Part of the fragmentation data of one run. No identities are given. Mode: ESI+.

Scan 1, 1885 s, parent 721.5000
711.553	24%
670.666	22%
661.432	31%
595.341	37%
561.455	20%
385.179	42%
372.168	39%
371.162	100%
357.147	59%
255.120	45%
251.124	29%
241.744	21%
211.094	36%
209.090	20%
197.078	71%
195.100	65%
181.083	59%
161.173	25%
137.057	30%
123.041	73%

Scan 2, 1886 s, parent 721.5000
711.709	13%
704.576	37%
703.658	75%
702.755	33%
685.439	12%
675.528	18%
663.494	41%
662.640	15%
661.462	100%
647.520	29%
639.650	13%
637.038	28%
636.146	28%
633.449	16%
607.073	12%
605.340	15%
603.389	18%
595.394	29%
591.342	31%
586.037	19%
585.180	21%
579.273	12%
531.378	12%
529.503	16%
517.401	20%
471.373	14%
403.303	12%
371.237	12%

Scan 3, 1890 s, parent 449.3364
442.686	44%
431.322	100%
430.395	45%
403.310	41%
401.836	35%
389.263	37%
389.215	65%
375.272	35%
361.301	60%
337.236	77%
335.190	38%
333.287	53%
295.246	36%
285.808	57%
264.260	44%
257.844	37%
204.056	33%
204.043	37%
151.977	37%
151.148	47%
130.866	38%
123.938	42%
123.080	49%
109.101	56%
108.908	34%
97.065	48%
95.085	50%

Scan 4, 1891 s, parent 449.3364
440.517	10%
432.219	12%
431.233	100%
413.373	10%
407.200	7%
405.230	6%
391.319	16%
390.104	6%
389.251	44%
387.387	5%
375.331	12%
371.207	5%
367.115	5%
364.947	11%
361.262	19%
349.280	10%
347.221	5%
345.262	6%
337.271	5%
335.314	5%
333.240	6%
327.161	5%
313.046	7%
291.262	5%
277.154	7%
263.168	6%
224.085	4%
123.006	7%

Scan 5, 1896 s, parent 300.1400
283.211	95%
282.242	100%
265.243	30%
244.971	45%
239.961	8%
238.117	18%
226.200	24%
212.157	31%
209.230	9%
207.884	17%
200.128	7%
195.190	16%
168.101	19%
167.218	21%
153.185	20%
145.032	32%
102.067	36%
97.050	12%

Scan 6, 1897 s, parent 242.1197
225.060	23%
224.165	66%
210.151	7%
207.188	6%
206.021	10%
200.879	5%
199.890	25%
184.193	14%
183.154	32%
182.040	100%
169.193	26%
165.092	6%
142.094	8%
140.146	5%
128.004	5%
124.114	6%
98.110	6%

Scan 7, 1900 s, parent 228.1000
211.898	8%
211.127	77%
210.111	100%
209.248	6%
196.145	6%
187.145	12%
186.200	22%
182.206	42%
181.087	16%
175.188	16%
174.225	4%
170.140	74%
169.099	45%
168.090	41%
165.039	6%
156.117	13%
154.129	9%
152.049	5%
139.115	7%
128.060	5%
124.062	12%
122.113	10%
110.006	11%
109.092	11%
101.116	9%
96.096	13%
88.114	6%

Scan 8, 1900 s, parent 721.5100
651.729	17%
650.701	21%
605.375	31%
595.332	34%
575.108	18%
551.497	18%
489.252	24%
403.184	26%
386.181	20%
372.163	43%
371.162	100%
357.146	52%
338.198	20%
269.136	32%
263.810	21%
255.121	27%
211.093	27%
208.872	21%
197.078	32%
195.100	24%
181.083	35%
129.864	19%
123.041	43%
115.840	17%
111.899	19%
101.907	22%
99.851	19%
96.935	19%

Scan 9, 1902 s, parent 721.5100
704.531	45%
703.506	78%
702.680	30%
687.150	13%
685.266	41%
679.411	14%
675.450	24%
663.361	44%
661.421	100%
660.503	22%
647.446	27%
645.547	16%
639.182	15%
636.054	42%
633.335	16%
603.427	13%
595.282	39%
591.344	47%
585.987	14%
584.979	33%
533.295	20%
531.287	24%
499.152	20%
489.389	18%
425.085	16%
419.060	17%
387.192	15%
385.261	14%

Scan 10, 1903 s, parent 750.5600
741.392	16%
733.508	34%
732.496	100%
715.558	35%
708.666	14%
704.531	23%
693.327	17%
692.363	75%
691.348	25%
690.442	54%
687.372	23%
676.560	38%
665.901	56%
665.206	60%
663.474	20%
662.473	16%
636.430	15%
620.456	28%
619.323	15%
615.158	34%
614.359	52%
607.539	23%
575.659	15%
506.493	16%
446.288	20%
438.264	14%
345.408	16%
301.138	14%

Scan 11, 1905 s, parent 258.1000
242.169	6%
241.154	100%
240.188	63%
230.005	5%
223.190	8%
218.187	12%
216.182	12%
212.252	21%
199.895	11%
199.096	9%
198.098	21%
197.056	6%
195.193	8%
185.148	14%
175.003	4%
174.204	7%
158.011	5%
157.192	5%
156.164	8%
128.084	5%
121.121	7%
84.065	8%

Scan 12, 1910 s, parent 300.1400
283.221	100%
282.135	45%
258.012	16%
254.017	7%
245.163	16%
243.108	10%
242.041	5%
240.124	17%
215.023	5%
213.015	11%
208.168	10%
207.054	30%
193.920	5%
186.031	6%
176.127	15%
170.942	5%
153.108	5%
138.114	29%
105.007	13%
100.038	11%

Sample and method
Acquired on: LTQ Velos ETD
This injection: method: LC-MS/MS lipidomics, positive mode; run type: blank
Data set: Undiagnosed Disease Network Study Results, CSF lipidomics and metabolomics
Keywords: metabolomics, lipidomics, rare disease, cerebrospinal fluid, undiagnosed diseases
